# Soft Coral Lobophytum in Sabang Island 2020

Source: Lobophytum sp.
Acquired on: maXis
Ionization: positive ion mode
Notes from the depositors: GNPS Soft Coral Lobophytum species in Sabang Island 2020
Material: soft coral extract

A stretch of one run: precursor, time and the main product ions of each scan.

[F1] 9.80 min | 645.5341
mz,intensity
95.0536,3
121.0726,4
135.0903,5
247.2253,3
256.2472,5
262.2390,7
264.2545,86
265.2578,17
280.2498,37
281.2548,6
282.2650,3
343.2143,4
500.4805,12
501.4844,4
502.4958,98
503.4976,36
504.5048,6
518.4907,12
519.4940,4
520.5066,100
521.5099,34
522.5124,7
627.5200,5
628.5256,3
643.4910,12

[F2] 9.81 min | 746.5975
mz,intensity
184.0524,100
185.0552,7
196.0751,8
428.3676,32
429.3706,9
490.3481,5
744.5896,7
746.5936,27

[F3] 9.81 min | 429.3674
mz,intensity
135.0532,4
137.0709,7
149.0714,9
163.0885,16
164.0924,4
165.0682,100
166.0719,11
167.0462,4
175.0887,7
177.0696,16
187.0913,4
189.1067,3
191.0858,16
201.1081,4
205.1027,17
206.1080,3
219.1202,9
233.1370,4
275.1862,3
289.2038,3
427.2965,3
429.3667,13

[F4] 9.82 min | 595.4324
mz,intensity
337.1673,22
338.1711,5
339.1824,6
341.1996,5
593.4171,100
595.4317,58

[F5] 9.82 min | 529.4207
mz,intensity
79.0198,1
95.0539,1
107.0563,1
109.0384,1
123.0505,1
137.0295,1
137.0694,1
149.0690,1
159.0905,1
167.0495,1
173.1095,1
190.8872,1
209.0600,2
209.1069,1
215.1213,1
215.1584,1
221.0978,1
238.2350,1
242.1588,1
246.1305,1
270.2072,4
273.1701,1
408.2122,1
429.3306,1
430.3292,1
447.3406,4
448.3429,1
449.3440,1
485.3982,1
513.3914,3
514.3848,1
526.4012,3
526.4553,1
527.2801,2
527.4001,19
529.4209,100

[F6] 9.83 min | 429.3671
mz,intensity
95.0535,3
135.0539,3
137.0700,4
149.0713,12
151.0498,4
163.0883,15
165.0680,100
166.0712,11
167.0476,3
175.0894,6
177.0689,16
187.0908,4
191.0865,16
201.1081,4
205.1036,16
219.1198,9
233.1368,4
429.3680,14

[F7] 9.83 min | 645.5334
mz,intensity
121.0727,4
126.0037,4
256.2500,4
262.2391,8
264.2545,82
265.2578,16
280.2500,29
281.2549,7
343.2142,21
344.2157,5
500.4779,11
501.4822,5
502.4952,99
503.4993,38
504.5027,7
518.4911,11
519.4965,5
520.5060,100
521.5078,43
522.5134,8
627.5218,5
642.4777,5
643.4882,16

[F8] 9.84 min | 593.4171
mz,intensity
121.0720,1
133.0764,1
135.0891,1
161.0707,1
161.1084,1
165.0674,1
171.0950,1
173.0736,1
173.1094,1
177.0698,1
201.1086,1
203.1249,1
231.1172,1
283.1602,1
289.1628,1
313.2617,2
323.1907,1
325.2078,1
337.1675,20
337.2128,1
338.1706,6
339.1821,6
339.2805,1
340.1882,1
341.2017,4
355.1800,2
531.3876,1
553.4175,1
579.4425,1
590.4309,1
590.4769,2
590.5425,1
591.3582,1
591.4149,4
591.4497,4
593.4166,100

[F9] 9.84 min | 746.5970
mz,intensity
184.0525,100
185.0555,7
196.0749,8
428.3683,33
429.3718,9
490.3470,5
744.5927,6
746.5945,24

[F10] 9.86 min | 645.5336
mz,intensity
121.0732,5
135.0903,3
256.2486,4
262.2384,5
264.2545,76
265.2580,13
280.2506,32
281.2532,6
317.1991,4
339.1827,4
500.4785,11
501.4810,4
502.4949,98
503.4981,36
504.5014,6
518.4907,9
519.4953,4
520.5059,100
521.5096,37
522.5112,7
627.5215,5
643.4476,8
643.4860,9

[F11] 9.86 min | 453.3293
mz,intensity
181.0617,4
187.0156,100
188.0203,10
189.0185,4
205.0281,5
209.0580,4
235.1132,3
237.0921,4
393.2300,4
451.2196,4
451.2525,6
453.3242,12

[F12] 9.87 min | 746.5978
mz,intensity
184.0523,100
185.0553,6
196.0745,7
428.3680,33
429.3717,8
490.3498,5
744.5914,5
746.5938,20

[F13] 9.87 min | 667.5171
mz,intensity
84.9928,3
109.0711,3
123.0877,3
129.9745,14
131.0571,3
135.0527,4
135.0901,3
147.9886,67
149.1099,3
159.0920,3
166.0035,2
175.0878,4
175.1290,2
177.1425,2
181.0617,3
297.1928,5
311.2803,5
388.1981,3
408.2473,2
415.2413,3
520.5065,3
540.4755,8
541.4755,3
542.4895,64
543.4913,26
544.4933,5
558.4844,8
560.5009,62
561.5040,26
562.5137,4
609.4445,4
611.4547,3
664.4774,3
664.5479,7
665.4929,14
667.5154,100

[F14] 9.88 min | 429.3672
mz,intensity
135.0538,3
137.0696,6
149.0717,13
163.0888,19
165.0679,100
166.0718,10
175.0897,6
177.0692,18
187.0906,5
191.0859,16
201.1075,5
203.0880,4
205.1027,16
219.1204,8
233.1367,3
429.3665,14

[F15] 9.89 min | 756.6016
mz,intensity
133.0749,3
184.0523,21
247.2253,4
259.2273,18
260.2298,3
276.2547,100
277.2594,22
294.2668,13
300.2781,21
301.2827,4
338.2915,3
366.3271,4
378.3279,4
396.3407,15
397.3442,6
546.5241,4
558.5220,26
559.5261,13
560.5355,10
576.5330,16
577.5349,10
738.5905,10
739.5943,6
753.5306,4
754.5679,8
754.6155,11
756.5963,3

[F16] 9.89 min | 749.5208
mz,intensity
84.9947,2
184.0525,34
185.0560,3
196.0740,3
313.2617,3
361.2655,2
369.2916,2
428.3677,29
429.3715,8
430.3777,1
490.3471,3
493.2739,7
494.2794,3
497.3062,16
498.3100,5
746.5916,15
747.5953,9
749.5196,100

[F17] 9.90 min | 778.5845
mz,intensity
83.0507,1
86.0616,1
105.0389,1
109.0706,1
124.9695,1
145.0787,1
146.9574,1
147.0904,1
161.1080,1
165.0687,1
184.0521,15
185.0553,2
203.1564,1
233.0954,1
279.2594,1
297.2083,1
313.2626,2
321.3025,2
322.3001,1
353.2957,4
354.2986,1
355.0611,1
383.3638,1
601.5192,1
602.5226,1
639.5386,7
640.5400,2
641.5485,1
760.6174,1
775.5386,4
775.6227,2
775.6949,1
776.5294,3
776.5792,5
776.6523,6
778.5835,100

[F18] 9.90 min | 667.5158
mz,intensity
84.9937,8
101.9408,4
123.0133,4
129.9755,12
147.9885,89
149.1052,3
163.1273,4
165.1015,3
177.1393,6
189.1439,4
237.0939,4
281.0869,3
297.1833,3
311.2868,5
339.1830,3
349.2614,4
355.1747,3
355.2104,3
388.1949,3
411.2875,5
413.2293,4
540.4731,9
542.4908,65
543.4940,27
544.4949,5
558.4915,9
559.4918,5
560.5020,90
561.5038,28
562.5106,6
649.5005,3
664.4492,4
664.5349,10
665.4950,23
665.6025,5
667.5173,100

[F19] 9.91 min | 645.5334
mz,intensity
95.0529,5
121.0727,4
126.0032,4
135.0910,4
256.2495,5
262.2381,5
264.2544,78
265.2569,17
280.2507,34
281.2538,6
339.1829,7
500.4786,8
501.4848,3
502.4950,91
503.4994,38
504.5030,6
518.4898,9
520.5065,100
521.5096,32
522.5119,6
627.5238,4
642.4780,7
643.4460,7
643.4871,11

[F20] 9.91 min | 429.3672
mz,intensity
135.0548,5
149.0714,14
159.0909,3
163.0890,16
165.0679,100
166.0714,12
175.0905,7
177.0695,17
177.1059,4
187.0914,4
191.0862,19
201.1098,3
205.1030,15
219.1207,9
233.1364,3
429.3667,16

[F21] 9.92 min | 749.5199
mz,intensity
84.9939,2
104.0760,1
184.0522,26
185.0556,3
196.0740,2
239.2196,1
313.2644,2
361.2647,2
369.2934,1
383.3591,1
428.3683,22
429.3723,7
430.3754,1
475.3237,1
490.3480,1
493.2732,6
494.2800,2
497.3047,14
498.3096,4
746.5945,8
747.5958,5
749.5204,100

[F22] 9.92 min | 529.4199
mz,intensity
74.0594,1
113.0671,1
121.0743,1
123.0125,3
123.0514,2
125.0663,2
135.0872,1
139.0469,1
146.0536,1
149.0689,2
165.1082,1
181.0642,2
183.0988,1
195.0781,2
197.1131,2
199.1266,2
223.0761,2
235.0781,1
270.2079,2
271.1527,2
273.1682,3
274.1738,2
274.2378,1
277.1639,2
281.1189,1
391.3093,2
443.3499,2
471.3813,1
513.3540,1
526.2823,1
526.3907,2
527.4032,36
529.4198,100

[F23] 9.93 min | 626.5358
mz,intensity
83.0503,3
84.9943,22
95.0541,3
121.0721,3
144.0776,5
149.1075,3
161.1078,5
171.0419,3
189.1444,5
191.1586,4
207.1552,3
209.1718,8
239.2198,5
257.2339,4
264.2564,6
309.1928,4
311.2101,14
312.2123,5
339.1836,4
341.1997,5
357.1954,3
367.1801,3
367.2160,3
368.2641,3
369.1925,4
370.2866,4
371.2113,7
373.2258,4
541.0075,8
567.4308,4
623.0318,44
623.3764,3
623.4541,14
624.0324,16
624.5175,78
626.5349,100

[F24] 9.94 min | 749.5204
mz,intensity
84.9947,1
184.0524,8
185.0554,1
196.0743,1
239.2196,1
243.0677,1
309.2325,1
313.2622,2
314.2671,1
369.2912,1
428.3678,9
429.3719,3
430.3738,1
475.3214,1
493.2752,7
494.2779,2
497.3060,18
498.3093,5
499.3094,1
746.5982,2
747.5912,1
749.5201,100

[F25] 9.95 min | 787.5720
mz,intensity
184.0525,3
235.1885,3
309.2309,23
310.2342,5
313.2625,100
314.2656,21
547.4696,15
548.4745,6

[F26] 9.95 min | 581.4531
mz,intensity
119.0574,5
121.0716,3
123.0898,3
133.0749,8
143.0623,4
145.0756,3
157.0771,3
159.0973,4
161.1089,6
171.0941,4
185.1110,4
203.0854,5
223.0748,3
276.1814,3
279.1065,3
282.2665,3
323.1878,23
324.1906,7
325.1598,6
325.2029,57
326.2028,8
327.1827,5
327.2192,21
328.2211,4
329.2046,3
351.1707,5
565.4557,3
567.4555,3
578.4279,32
578.5893,12
578.6529,4
579.3018,5
579.4341,70
579.5703,5
579.6145,3
581.4529,100

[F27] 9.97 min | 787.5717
mz,intensity
184.0520,4
217.1780,3
235.1892,4
309.2309,24
310.2350,4
313.2626,100
314.2657,22
547.4707,15
548.4734,6

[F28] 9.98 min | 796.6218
mz,intensity
104.0760,6
184.0522,100
185.0555,7

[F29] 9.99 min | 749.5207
mz,intensity
84.9941,2
104.0763,1
184.0524,32
185.0547,4
239.2203,1
313.2637,2
314.2690,1
361.2660,2
369.2916,2
383.3627,1
392.2835,1
428.3683,28
429.3717,10
430.3733,1
493.2744,8
494.2757,2
497.3066,21
498.3080,5
499.3116,1
746.5931,6
747.5689,5
749.5200,100

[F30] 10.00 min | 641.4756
mz,intensity
95.0535,1
121.0736,1
127.0475,1
135.0898,1
175.0898,1
189.1079,1
262.2384,1
264.2542,9
280.2512,4
299.1876,2
317.1994,4
318.2042,1
325.1984,1
339.1828,3
355.1801,1
356.1840,1
383.2119,2
385.2275,9
386.2307,2
500.4808,2
502.4945,12
503.4990,2
518.4902,2
519.4935,1
520.5067,13
521.5092,1
579.4395,1
581.4507,9
582.4567,4
583.4615,1
627.5236,1
638.4511,1
638.5366,3
639.4601,7
639.5378,2
641.4752,100

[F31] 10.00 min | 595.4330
mz,intensity
111.0505,1
169.0991,1
283.1527,1
321.1710,1
337.1651,1
339.1832,5
340.1884,1
341.1996,1
343.2142,2
577.4213,2
578.4264,1
592.4049,1
592.4657,1
593.4167,2
595.4323,100

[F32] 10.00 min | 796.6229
mz,intensity
104.0763,6
132.0753,3
184.0524,100
185.0561,6

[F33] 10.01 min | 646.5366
mz,intensity
95.0532,4
97.0684,3
121.0733,5
126.0033,4
256.2485,5
262.2404,4
264.2546,72
265.2572,17
280.2501,26
281.2553,7
317.2001,4
339.1854,4
500.4799,6
502.4952,100
503.4991,31
504.5020,7
518.4885,6
520.5058,93
521.5101,36
522.5094,7
583.4580,5
627.5211,5
643.4828,45
644.4912,14

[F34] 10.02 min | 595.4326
mz,intensity
111.0507,1
161.0723,1
169.0991,1
177.0714,1
283.1534,1
299.1899,1
321.1723,1
335.2456,1
337.1653,1
339.1839,6
340.1851,1
341.1974,1
343.2168,2
577.4203,2
578.4254,1
592.4152,1
592.4766,1
593.4150,2
595.4328,100

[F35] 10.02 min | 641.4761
mz,intensity
95.0529,1
109.0713,1
149.1086,1
177.0709,1
262.2389,2
264.2548,12
280.2511,5
323.1882,1
325.2010,2
339.1835,1
355.1793,17
356.1829,5
357.1932,1
382.1993,1
383.2105,4
384.2130,1
385.2255,6
386.2283,2
387.2422,1
500.4783,3
502.4947,14
503.5026,2
518.4901,3
519.4949,1
520.5070,16
521.5093,2
579.4374,2
581.4541,11
582.4595,6
583.4587,1
638.4573,2
638.5360,6
639.3708,1
639.4614,15
639.5372,3
641.4763,100

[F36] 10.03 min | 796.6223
mz,intensity
104.0759,5
132.0748,3
184.0524,100
185.0561,6

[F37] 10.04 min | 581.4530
mz,intensity
97.0342,2
105.0406,2
109.0691,3
119.0581,2
121.0749,2
131.0589,3
133.0732,4
147.0922,3
157.0747,2
159.0934,2
163.0881,3
173.1099,3
181.0620,2
189.1433,3
235.1875,3
267.2539,2
268.2853,2
293.1206,2
313.2614,2
323.1858,18
324.1924,4
324.3504,2
325.2024,22
326.2028,3
327.2177,17
328.2263,3
329.2314,2
351.1772,2
578.4240,7
578.5902,6
578.6544,4
579.3169,2
579.3436,2
579.4362,28
579.5893,3
581.4511,100

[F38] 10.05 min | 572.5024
mz,intensity
81.0346,40
95.0523,41
105.0388,41
107.0558,20
109.0709,32
119.0564,23
121.0720,20
131.0590,30
133.0748,41
135.0897,27
145.0753,45
147.0938,20
159.0929,48
161.0716,22
173.1106,38
175.1279,16
179.1623,19
187.1257,35
257.2100,76
258.2095,17
263.2268,24
274.2410,44
275.2385,23
280.2514,92
286.2263,92
287.2265,22
313.1630,19
315.1802,24
511.4084,17
536.4772,21
554.4905,44
555.4960,33
569.4223,66
570.4276,43
570.5082,100
572.5105,39

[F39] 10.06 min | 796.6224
mz,intensity
104.0759,7
184.0524,100
185.0544,5

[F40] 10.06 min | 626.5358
mz,intensity
84.9943,22
109.0711,4
121.0732,2
133.0736,3
144.0763,8
147.0915,3
161.1071,3
163.1251,3
165.1408,3
171.0421,4
189.1441,3
191.1602,4
193.0652,4
195.1534,3
209.1730,3
257.2346,4
297.1944,10
309.1969,5
311.2099,10
339.1812,3
341.2005,7
343.2136,5
353.1887,2
367.1841,3
369.1949,3
370.2839,2
371.2133,3
373.2338,4
541.0087,6
559.0214,3
623.0325,32
623.4634,12
624.0329,12
624.4583,7
624.5173,66
626.5344,100
